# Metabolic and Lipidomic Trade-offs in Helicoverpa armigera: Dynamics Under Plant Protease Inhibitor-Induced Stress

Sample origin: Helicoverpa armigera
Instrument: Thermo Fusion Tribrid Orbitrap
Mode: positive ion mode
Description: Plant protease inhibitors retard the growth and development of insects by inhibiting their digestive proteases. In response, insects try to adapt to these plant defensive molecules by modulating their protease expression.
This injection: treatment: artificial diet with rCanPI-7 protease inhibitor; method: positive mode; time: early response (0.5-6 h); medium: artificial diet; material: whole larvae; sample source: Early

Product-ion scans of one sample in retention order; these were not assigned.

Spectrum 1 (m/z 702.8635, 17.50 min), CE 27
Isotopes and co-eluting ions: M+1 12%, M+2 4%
(90.9760 64) | (133.0849 36) | (158.9631 121) | (184.0720 22) | (226.9498 1000) | (294.9372 24) | (362.9238 122) | (430.9118 28)

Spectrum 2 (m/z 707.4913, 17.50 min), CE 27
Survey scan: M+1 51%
(165.1981 727) | (183.8904 728) | (237.9186 887) | (255.9746 1000) | (294.9944 799) | (337.0686 780) | (365.8749 959) | (628.9429 848)

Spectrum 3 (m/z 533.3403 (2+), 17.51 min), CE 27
(80.0540 65) | (87.0436 96) | (89.0593 824) | (98.9741 47) | (102.0668 176) | (133.0852 1000) | (135.0024 47) | (135.1419 50) | (154.7538 46) | (155.0979 144) | (173.4998 572) | (175.0945 57) | (177.1111 473) | (199.1235 236) | (207.0999 72) | (221.1367 209) | (240.8500 51) | (270.9751 67) | (316.4989 49) | (375.9281 57) | (473.3969 78) | (667.8953 53) | (907.0626 51)

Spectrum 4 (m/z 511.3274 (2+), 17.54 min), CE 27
(80.0542 108) | (87.0436 96) | (89.0592 1000) | (97.5027 48) | (102.0671 192) | (113.0593 58) | (116.9978 60) | (122.6934 59) | (123.8879 49) | (124.0800 95) | (131.0696 70) | (133.0851 979) | (142.3501 49) | (146.0931 90) | (155.0983 131) | (173.4946 101) | (173.5036 168) | (177.1109 520) | (199.1245 161) | (221.1366 265) | (222.2461 55) | (283.1744 56) | (408.6393 66) | (408.7045 71) | (566.8715 55) | (604.7360 50) | (854.1404 53) | (999.2205 52)

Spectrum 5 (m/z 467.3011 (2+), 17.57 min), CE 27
(80.0539 156) | (87.0435 91) | (89.0593 906) | (102.0668 169) | (119.8699 42) | (124.0797 104) | (133.0852 1000) | (154.7780 45) | (155.0980 137) | (173.4968 160) | (173.5059 107) | (175.0339 53) | (177.1111 463) | (179.2730 43) | (190.8278 47) | (199.1241 145) | (216.9226 50) | (221.1367 188) | (283.1721 46) | (362.0232 50) | (408.8896 44) | (434.0820 56) | (434.6328 48) | (479.9954 46) | (608.4646 55)

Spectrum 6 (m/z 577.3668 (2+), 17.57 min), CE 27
(76.8714 60) | (80.0539 70) | (89.0593 857) | (89.2944 64) | (102.0666 163) | (124.0800 122) | (133.0851 1000) | (136.2947 61) | (141.0778 62) | (141.1766 63) | (143.8692 74) | (148.8266 74) | (148.8382 101) | (148.8478 184) | (148.8577 92) | (155.0982 91) | (166.2105 62) | (166.4453 61) | (173.5018 209) | (177.1111 379) | (199.1238 88) | (221.1363 291) | (243.1493 83) | (273.6075 59) | (304.9738 73) | (326.8251 58) | (335.3090 60) | (513.4599 73)

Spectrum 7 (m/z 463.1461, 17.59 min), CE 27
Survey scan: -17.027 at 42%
(91.0569 111) | (149.0439 105) | (150.0427 26) | (167.0544 89) | (168.0530 34) | (225.0415 34) | (226.0415 22) | (341.0153 76) | (342.0155 191) | (343.9951 37) | (359.0259 357) | (360.0262 1000) | (430.0864 251) | (446.1179 29)

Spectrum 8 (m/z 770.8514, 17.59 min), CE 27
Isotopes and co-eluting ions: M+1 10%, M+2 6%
(90.9761 64) | (158.9630 140) | (184.0721 63) | (226.9499 1000) | (294.9369 53) | (362.9238 185) | (430.9111 49)

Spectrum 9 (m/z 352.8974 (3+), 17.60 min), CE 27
(77.5026 32) | (80.9474 937) | (83.0388 31) | (90.9762 1000) | (124.6536 31) | (148.9344 61) | (158.9630 937) | (173.5023 328) | (209.1155 217) | (213.5853 41) | (216.9213 484) | (217.0794 65) | (223.1954 35) | (226.9501 245) | (237.1104 793) | (255.1210 93) | (293.1730 162) | (293.2090 92) | (297.1678 85) | (311.1831 51) | (335.2926 63) | (456.4258 34) | (474.4385 31) | (535.2308 38) | (598.0329 37) | (600.2367 37) | (945.3264 36)

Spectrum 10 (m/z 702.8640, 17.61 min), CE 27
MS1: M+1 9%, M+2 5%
(90.9762 59) | (133.0850 26) | (158.9631 143) | (184.0721 25) | (226.9498 1000) | (294.9372 40) | (362.9236 152) | (430.9120 21)

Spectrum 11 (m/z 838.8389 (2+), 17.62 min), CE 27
(90.9762 46) | (96.4474 28) | (109.0410 28) | (110.9059 26) | (121.3847 27) | (158.9630 101) | (162.8532 31) | (173.5008 161) | (224.6214 27) | (226.9499 1000) | (227.6896 29) | (246.0565 31) | (283.1672 28) | (294.9208 36) | (294.9366 149) | (362.9239 942) | (369.9992 33) | (385.2275 28) | (408.6833 42) | (430.9107 849) | (443.8973 29) | (498.8984 115) | (562.8093 33) | (566.8842 44) | (752.6934 32) | (1140.2897 33) | (1581.4847 34)

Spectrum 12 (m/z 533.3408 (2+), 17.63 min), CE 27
(80.0539 54) | (87.0434 124) | (89.0592 917) | (102.0667 125) | (106.5815 50) | (124.0798 140) | (131.0694 70) | (133.0851 1000) | (146.0928 68) | (150.4172 44) | (155.0978 122) | (173.4992 585) | (175.0950 55) | (177.1108 484) | (199.1238 166) | (207.1008 65) | (221.1367 229) | (242.0003 49) | (248.7515 43) | (262.4136 41) | (293.4662 48) | (325.0309 47) | (406.0834 45) | (439.9798 50) | (473.3944 51) | (501.5529 46) | (1036.1582 53)

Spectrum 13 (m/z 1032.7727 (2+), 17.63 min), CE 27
(76.7223 169) | (102.7728 157) | (123.0674 177) | (140.4395 154) | (150.2928 155) | (158.9632 179) | (166.7165 171) | (173.5029 461) | (216.9210 245) | (226.9496 738) | (325.8438 157) | (352.8948 628) | (362.9234 741) | (373.2374 164) | (420.8823 1000) | (430.9108 606) | (488.8687 467) | (538.9434 181) | (547.9135 182) | (556.8551 496) | (682.6452 175) | (1380.6403 190) | (1466.1632 172) | (1697.0367 180)

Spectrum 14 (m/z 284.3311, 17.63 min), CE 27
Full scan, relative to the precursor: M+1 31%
(80.9471 14) | (147.9968 16) | (148.8230 8) | (148.8345 11) | (148.8438 13) | (148.8451 16) | (148.8555 10) | (148.8670 7) | (148.8864 8) | (163.1068 6) | (167.0342 7) | (226.0682 7) | (232.7751 7) | (255.8853 7) | (284.3291 1000)

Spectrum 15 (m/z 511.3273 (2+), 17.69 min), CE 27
(76.4913 47) | (80.0540 101) | (81.7958 41) | (86.0463 42) | (87.0435 139) | (89.0593 1000) | (102.0668 145) | (115.3157 39) | (117.0903 44) | (124.0795 106) | (133.0852 909) | (155.0979 139) | (173.4949 162) | (173.5043 288) | (175.0958 42) | (177.1112 420) | (199.1239 207) | (221.1369 138) | (235.6903 43) | (266.8595 41) | (270.3074 42) | (289.4351 49) | (406.1303 47) | (406.2044 45) | (406.2378 50) | (406.2681 45) | (461.0394 43) | (958.7001 41)

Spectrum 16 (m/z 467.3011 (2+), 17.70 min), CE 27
(80.0539 62) | (80.9523 53) | (87.0435 103) | (89.0593 951) | (102.0669 192) | (124.0798 153) | (129.6503 62) | (133.0851 1000) | (146.0928 87) | (155.0979 134) | (173.4950 113) | (173.5043 236) | (177.1109 437) | (199.1237 111) | (199.5067 60) | (221.1369 211) | (332.8994 55) | (360.3741 51) | (363.0222 68) | (364.0208 120) | (495.4724 54) | (525.8412 60) | (557.5598 60) | (562.6087 67) | (589.3807 56) | (903.7525 63)

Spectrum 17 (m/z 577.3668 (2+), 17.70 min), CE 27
(76.7956 51) | (80.0539 81) | (86.7415 53) | (87.0434 110) | (89.0592 872) | (94.3215 53) | (102.0669 97) | (108.6296 56) | (124.0797 68) | (133.0851 1000) | (148.8237 97) | (148.8345 101) | (148.8439 216) | (148.8553 105) | (148.8646 57) | (155.0979 146) | (164.1033 80) | (173.5014 205) | (177.1109 423) | (199.1239 188) | (204.8859 57) | (211.0935 56) | (221.1364 275) | (288.6028 68) | (304.9720 89) | (319.2770 53) | (361.3714 57) | (547.8215 53)

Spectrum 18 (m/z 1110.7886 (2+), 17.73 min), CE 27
(82.9052 71) | (85.2943 70) | (90.9761 69) | (92.3384 71) | (99.3429 74) | (118.9844 72) | (120.8716 69) | (148.8168 68) | (148.8287 116) | (148.8389 153) | (148.8401 112) | (148.8503 146) | (148.8597 92) | (173.4984 259) | (182.3589 71) | (212.8819 78) | (226.9497 426) | (276.6107 73) | (294.9372 125) | (319.5349 72) | (328.7848 70) | (362.9238 596) | (430.9102 1000) | (498.8986 374) | (566.8857 233) | (693.8985 77) | (708.6890 69) | (859.0489 71)

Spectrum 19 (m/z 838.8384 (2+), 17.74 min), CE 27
(90.9762 41) | (158.9630 86) | (173.4952 61) | (173.5049 81) | (184.0715 23) | (226.9499 1000) | (294.9369 157) | (362.9238 859) | (430.9109 786) | (498.8978 102) | (566.8864 43)

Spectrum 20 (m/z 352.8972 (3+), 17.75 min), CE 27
(78.1710 39) | (80.9475 960) | (90.9762 1000) | (93.0512 38) | (113.9750 37) | (118.7371 38) | (123.2522 37) | (123.6428 44) | (128.0465 35) | (158.9630 795) | (173.4971 176) | (173.5064 52) | (209.1162 238) | (216.9211 487) | (217.0805 55) | (226.9494 254) | (237.1107 702) | (255.1216 88) | (293.1739 106) | (293.2090 68) | (297.1696 49) | (301.0323 38) | (335.2933 60) | (402.4117 47) | (407.7596 43) | (558.0468 42) | (589.8189 36) | (683.4390 42)

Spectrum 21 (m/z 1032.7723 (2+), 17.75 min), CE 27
(77.1601 80) | (82.0799 86) | (82.9924 88) | (89.9660 85) | (90.9761 99) | (104.9281 81) | (109.9412 78) | (114.4242 75) | (139.8358 77) | (148.3567 86) | (158.9633 148) | (173.4984 1000) | (180.1680 80) | (226.9500 357) | (352.8944 375) | (362.9238 211) | (406.2849 108) | (406.3116 102) | (420.8823 789) | (430.9107 329) | (465.2966 87) | (488.8690 293) | (556.8569 195) | (624.8410 162) | (631.0332 89) | (1379.3396 95) | (1444.0127 113) | (1852.9929 90)

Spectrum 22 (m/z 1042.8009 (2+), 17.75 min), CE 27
(106.6580 41) | (113.4388 41) | (121.0543 42) | (158.9627 105) | (173.4951 84) | (173.5040 117) | (220.3335 47) | (226.9501 560) | (232.0220 44) | (235.1758 41) | (243.4121 49) | (250.1972 47) | (259.4748 41) | (294.9372 58) | (362.9238 738) | (430.9106 1000) | (446.8989 43) | (488.5029 44) | (498.8974 319) | (566.8850 166) | (634.8721 93) | (664.5814 41) | (778.6756 40) | (844.5746 46) | (1116.6665 42) | (1163.9413 47) | (1388.3723 39) | (1929.5095 48)

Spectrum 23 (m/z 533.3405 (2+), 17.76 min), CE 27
(75.1822 57) | (80.0539 122) | (87.0434 155) | (87.1397 56) | (89.0592 970) | (90.6149 56) | (90.6181 53) | (102.0667 111) | (108.1583 54) | (124.0796 120) | (131.0692 71) | (133.0851 1000) | (146.0924 107) | (155.0979 165) | (173.4957 174) | (173.5052 178) | (177.1109 496) | (183.5625 55) | (184.4454 66) | (197.1470 56) | (199.1234 148) | (207.0993 61) | (221.1364 137) | (227.8280 54) | (229.9263 56) | (246.2976 58) | (408.3715 58) | (835.5836 58)

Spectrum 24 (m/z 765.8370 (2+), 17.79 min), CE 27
(90.9760 365) | (100.8351 83) | (118.0412 77) | (129.5267 82) | (158.9629 323) | (173.4949 320) | (173.5047 476) | (197.0206 80) | (216.9211 197) | (226.9498 1000) | (275.1294 80) | (276.4524 95) | (318.0184 81) | (352.8947 190) | (362.9236 189) | (392.2369 78) | (414.3154 90) | (420.8818 323) | (430.9104 138) | (456.6870 82) | (613.6594 91) | (696.7107 84) | (733.4056 94) | (737.6153 84) | (750.2947 82) | (1011.3134 94) | (1210.4612 99) | (1401.0970 108)

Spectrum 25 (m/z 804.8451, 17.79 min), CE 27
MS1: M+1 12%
(86.0956 73) | (89.0591 42) | (90.0019 40) | (90.9761 262) | (110.9530 41) | (116.0185 42) | (146.9807 239) | (158.9630 310) | (158.9963 40) | (184.0723 226) | (226.9499 1000) | (294.9370 72) | (302.9059 35) | (362.9234 331) | (405.8280 39) | (405.9110 36) | (405.9864 40) | (406.0173 48) | (430.9120 237) | (498.8972 50) | (599.4988 92) | (621.4804 637) | (649.9294 41) | (686.6361 42) | (745.4733 185) | (770.4825 40)

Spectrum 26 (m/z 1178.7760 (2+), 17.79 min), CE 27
(77.0651 107) | (80.8389 97) | (87.9892 95) | (158.9629 133) | (173.4996 963) | (190.6059 94) | (213.0429 94) | (226.9021 102) | (226.9500 623) | (229.3398 93) | (258.7642 108) | (362.9236 543) | (407.1361 96) | (407.1678 132) | (430.9106 1000) | (463.4496 100) | (479.8135 104) | (498.8960 537) | (536.7683 93) | (566.8825 412) | (634.8722 130) | (702.8572 143) | (797.2552 115) | (955.0311 142) | (1071.1992 113) | (1673.9266 102) | (1722.1962 106) | (1794.6005 128)

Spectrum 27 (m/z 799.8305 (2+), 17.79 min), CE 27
(79.3698 78) | (79.6904 84) | (90.9760 287) | (107.1268 92) | (109.6380 83) | (132.2034 85) | (147.8947 80) | (158.9629 402) | (173.4964 604) | (173.5060 330) | (184.0721 374) | (216.9208 132) | (226.9500 1000) | (352.8954 143) | (362.9238 176) | (376.5813 89) | (392.7916 99) | (406.6658 108) | (406.6996 134) | (420.8839 205) | (430.9120 228) | (738.3263 97) | (755.4212 100) | (787.7982 112) | (880.1287 111) | (880.2230 91) | (940.7437 89)

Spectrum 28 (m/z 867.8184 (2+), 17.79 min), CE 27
(90.9760 300) | (101.1453 117) | (103.5078 137) | (107.8323 111) | (130.9814 122) | (141.4501 113) | (145.7569 112) | (147.3308 113) | (148.8226 130) | (148.8330 201) | (148.8432 352) | (148.8540 199) | (148.8638 172) | (150.1633 111) | (158.9629 476) | (173.4979 352) | (226.9500 1000) | (306.4877 121) | (352.8935 172) | (362.9247 273) | (393.0175 132) | (420.8807 238) | (430.9116 378) | (443.7425 116) | (534.0414 119) | (721.7811 120) | (897.9692 138) | (1323.8154 140)

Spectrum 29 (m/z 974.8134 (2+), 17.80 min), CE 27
(90.9761 46) | (96.0662 21) | (107.2070 21) | (119.9105 25) | (147.8921 28) | (158.9631 99) | (173.4942 67) | (173.5038 188) | (177.8140 20) | (226.9498 601) | (294.9368 120) | (362.9236 757) | (430.9106 1000) | (430.9440 41) | (498.8976 190) | (566.8837 77) | (634.8701 44) | (738.2296 22) | (819.1686 22) | (1019.1930 22) | (1749.6014 25)

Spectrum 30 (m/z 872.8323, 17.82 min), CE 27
(86.0958 34) | (90.9760 47) | (158.9629 92) | (184.0720 1000) | (226.9499 211) | (362.9243 92) | (430.9102 74) | (575.4996 187) | (599.4999 97)

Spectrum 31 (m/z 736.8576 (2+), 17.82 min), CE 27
(90.9762 158) | (99.7074 34) | (158.9631 287) | (173.5025 117) | (180.9634 32) | (226.9498 1000) | (267.1201 30) | (272.1685 34) | (294.9366 55) | (362.9236 350) | (410.0396 34) | (410.0719 65) | (419.8338 33) | (430.9113 328) | (498.8973 76) | (566.8860 78) | (662.5903 31)

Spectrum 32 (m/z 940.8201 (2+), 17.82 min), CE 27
(90.8740 84) | (90.9761 196) | (116.1393 65) | (158.2298 70) | (158.9629 247) | (168.2793 73) | (173.4967 570) | (173.5059 193) | (226.9500 1000) | (245.9871 96) | (358.2387 83) | (362.9240 306) | (406.9491 104) | (430.9113 368) | (433.8156 87) | (444.0268 79) | (498.8983 142) | (544.9647 80) | (550.2746 75) | (657.2133 80) | (711.7296 83) | (804.5449 84) | (851.3718 79) | (932.1000 76) | (1116.0872 79) | (1494.6949 85) | (1794.5039 92)

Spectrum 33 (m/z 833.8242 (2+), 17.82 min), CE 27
(77.1421 81) | (78.0979 74) | (85.7159 76) | (90.9761 287) | (158.9629 361) | (163.3656 89) | (173.5039 303) | (176.0496 98) | (180.3704 92) | (192.0847 83) | (213.2034 84) | (216.9212 94) | (226.9498 1000) | (345.1932 100) | (352.8951 130) | (362.9243 248) | (408.8817 107) | (408.9115 112) | (420.8830 209) | (430.9099 158) | (556.8568 97) | (1288.9260 105) | (1298.2225 99) | (1529.7551 93) | (1652.5912 101)

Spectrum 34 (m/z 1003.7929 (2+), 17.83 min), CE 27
(76.1079 199) | (77.9747 168) | (78.4525 159) | (90.9764 224) | (95.4778 187) | (111.6015 199) | (148.8257 189) | (148.8364 368) | (148.8461 612) | (148.8556 288) | (150.0180 180) | (151.1786 176) | (158.9637 311) | (173.5005 718) | (178.1239 185) | (218.1442 214) | (222.2813 172) | (226.9497 1000) | (351.9996 186) | (430.9127 333) | (471.0456 220) | (762.4625 187) | (857.9971 198) | (1470.5592 230) | (1623.4318 239)

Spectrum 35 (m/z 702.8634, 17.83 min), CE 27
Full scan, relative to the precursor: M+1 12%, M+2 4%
(90.9762 60) | (158.9630 131) | (226.9499 1000) | (294.9366 38) | (362.9237 130) | (430.9107 26)

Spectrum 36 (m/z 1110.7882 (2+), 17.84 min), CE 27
(84.1087 41) | (90.9763 88) | (95.8422 41) | (114.2181 47) | (136.4658 42) | (153.7406 44) | (158.9627 74) | (173.5035 172) | (226.9498 530) | (294.9363 56) | (362.9238 582) | (408.3332 50) | (430.9106 1000) | (498.8972 323) | (566.8842 279) | (634.8721 78) | (702.8631 93) | (978.5291 47) | (1446.2653 46)

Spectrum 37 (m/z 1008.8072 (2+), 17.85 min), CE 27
(89.5871 114) | (89.7781 105) | (90.9760 278) | (99.5447 130) | (148.7405 123) | (158.9628 396) | (173.4938 243) | (173.5031 766) | (176.5624 111) | (180.4396 132) | (200.2059 107) | (216.3598 107) | (226.9499 1000) | (227.4668 107) | (319.0385 116) | (362.9243 318) | (366.3570 117) | (407.5992 127) | (430.9111 411) | (498.8985 118) | (566.8852 156) | (864.9443 154) | (956.5377 116) | (995.0707 133) | (1095.4454 125) | (1711.9062 132) | (1834.1553 144) | (1839.5460 126)

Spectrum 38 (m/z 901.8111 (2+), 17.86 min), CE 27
(90.9759 286) | (134.0035 115) | (148.8402 166) | (148.8508 196) | (148.8610 138) | (148.8721 122) | (154.6082 119) | (158.9630 361) | (173.4982 347) | (184.0719 382) | (226.9498 1000) | (286.6808 119) | (294.9373 148) | (324.9270 121) | (362.9239 225) | (420.8835 159) | (430.9109 238) | (601.5158 463) | (601.7773 143) | (602.5186 790) | (603.5297 388) | (604.5325 608) | (766.7648 129) | (875.3025 128) | (920.7622 116) | (1071.5571 132) | (1338.7039 125) | (1486.8660 120)

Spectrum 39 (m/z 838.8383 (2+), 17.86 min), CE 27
(90.9762 72) | (158.9630 123) | (173.4978 52) | (226.9498 1000) | (294.9369 147) | (362.9237 879) | (430.9106 809) | (498.8983 122) | (566.8838 46) | (634.8713 23)

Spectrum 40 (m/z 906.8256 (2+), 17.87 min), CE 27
(90.9762 57) | (158.9631 110) | (173.5011 75) | (226.9498 1000) | (294.9370 101) | (362.9236 842) | (362.9497 29) | (430.9106 843) | (498.8968 158) | (566.8838 91) | (624.5016 26) | (634.8726 23) | (702.8601 23)

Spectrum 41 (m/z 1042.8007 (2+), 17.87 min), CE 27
(80.5848 26) | (90.9760 60) | (92.1899 24) | (115.9800 24) | (117.9697 25) | (119.4133 25) | (128.8425 28) | (141.7758 25) | (157.7214 26) | (158.9629 129) | (171.4127 28) | (173.4968 49) | (226.9498 661) | (229.1331 27) | (249.7323 28) | (294.9370 89) | (332.9711 23) | (348.3071 29) | (362.9239 693) | (430.9107 1000) | (498.8978 349) | (566.8842 217) | (634.8729 73) | (702.8591 31) | (879.9763 30) | (923.8917 27) | (929.6099 30) | (1864.9071 31)

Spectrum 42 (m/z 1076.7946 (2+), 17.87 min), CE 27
(82.9496 79) | (90.9761 154) | (98.6393 75) | (103.3242 78) | (112.0545 80) | (115.7089 78) | (119.7790 77) | (120.5293 108) | (158.9628 272) | (173.4985 1000) | (222.3793 77) | (226.9497 652) | (230.3591 87) | (287.4345 81) | (291.0660 94) | (295.2471 80) | (329.2195 97) | (362.9240 121) | (406.3714 109) | (406.4040 98) | (430.9098 136) | (471.4589 84) | (628.7729 96) | (648.8826 95) | (860.7450 91) | (937.4097 91) | (1069.4841 82) | (1079.7490 88)

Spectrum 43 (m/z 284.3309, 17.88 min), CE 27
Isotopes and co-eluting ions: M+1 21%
(147.9970 6) | (176.8455 5) | (284.3292 1000)

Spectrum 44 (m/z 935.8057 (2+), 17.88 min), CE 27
(90.1360 82) | (90.9760 205) | (96.9707 83) | (102.1068 78) | (155.5058 81) | (158.9629 340) | (161.0618 90) | (173.5023 1000) | (226.9499 723) | (234.3597 88) | (341.4827 90) | (362.9237 191) | (406.4216 98) | (406.4900 110) | (430.9126 140) | (468.5589 92) | (497.8486 113) | (710.8174 99) | (773.2598 101) | (1085.1367 107) | (1156.3239 109) | (1218.9215 116) | (1522.8716 95) | (1793.1445 119)

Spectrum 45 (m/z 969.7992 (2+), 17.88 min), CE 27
(87.2116 105) | (90.3253 89) | (101.5343 108) | (111.4925 96) | (134.9946 103) | (158.9630 238) | (169.1515 113) | (173.5004 1000) | (177.2260 104) | (226.9503 860) | (362.9234 139) | (430.9091 146) | (517.1562 112) | (778.9631 125) | (848.4890 111) | (1787.3918 125)

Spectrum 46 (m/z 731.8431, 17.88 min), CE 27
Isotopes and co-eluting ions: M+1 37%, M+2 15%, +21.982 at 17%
(86.0958 25) | (89.0593 24) | (90.9759 80) | (101.8576 24) | (158.9631 113) | (184.0721 1000) | (201.2230 21) | (216.9214 45) | (224.7588 21) | (226.9500 250) | (273.1743 22) | (352.8949 49) | (362.9252 40) | (406.1658 22) | (420.8820 38) | (691.9381 22)

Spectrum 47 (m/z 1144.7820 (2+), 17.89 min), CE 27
(90.5427 116) | (90.9759 150) | (94.6617 116) | (98.7724 104) | (103.8431 113) | (114.1815 108) | (148.8155 107) | (148.8257 141) | (148.8355 255) | (148.8461 383) | (148.8568 221) | (158.9631 288) | (173.4994 420) | (192.6925 136) | (195.3439 137) | (221.3226 112) | (226.9498 1000) | (277.8390 106) | (343.8940 122) | (362.9240 196) | (430.9129 191) | (498.8994 163) | (844.1219 139) | (987.0372 123) | (1164.4500 143) | (1446.3304 124) | (1472.6921 118) | (1559.2643 143)

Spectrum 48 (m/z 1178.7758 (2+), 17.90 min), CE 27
(79.0305 64) | (80.6647 69) | (83.5436 53) | (97.1124 59) | (112.2381 56) | (157.5279 69) | (158.9628 137) | (173.4976 464) | (191.3927 59) | (204.4390 70) | (226.9498 695) | (293.6171 58) | (362.9238 556) | (406.1386 58) | (407.1703 68) | (407.2012 89) | (430.9114 1000) | (439.5923 70) | (448.3637 60) | (498.8979 392) | (566.8829 365) | (570.0141 73) | (634.8749 239) | (802.3298 63) | (905.2701 71) | (912.6023 70) | (1103.4246 70) | (1561.9872 67)

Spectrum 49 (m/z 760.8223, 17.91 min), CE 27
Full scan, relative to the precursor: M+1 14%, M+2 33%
(86.0960 37) | (158.9631 28) | (184.0721 1000) | (185.0752 43) | (216.9212 105) | (226.9499 184) | (352.8950 74) | (362.9240 23) | (420.8819 21)

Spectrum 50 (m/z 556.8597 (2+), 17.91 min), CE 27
(80.9473 45) | (89.0590 86) | (90.9760 53) | (96.7029 23) | (133.0849 88) | (158.9629 120) | (173.4966 112) | (173.5056 53) | (174.2777 20) | (177.1105 30) | (198.9549 33) | (216.9211 789) | (226.9499 1000) | (284.9083 21) | (352.8955 115) | (371.2252 48) | (402.2479 22) | (1018.5619 24)

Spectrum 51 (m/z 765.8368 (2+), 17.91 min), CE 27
(82.2981 77) | (82.6820 88) | (82.7618 91) | (90.9760 245) | (92.7335 75) | (105.2546 83) | (108.5329 89) | (117.0072 74) | (118.3547 83) | (120.1292 80) | (131.0699 77) | (154.8130 82) | (158.9630 312) | (173.4979 731) | (173.5069 118) | (184.0713 90) | (197.7909 74) | (216.9209 167) | (226.9498 1000) | (352.8957 120) | (358.5835 90) | (362.9238 299) | (406.4997 82) | (420.8831 259) | (430.9118 192) | (435.6716 100) | (438.8059 79) | (988.6863 101)
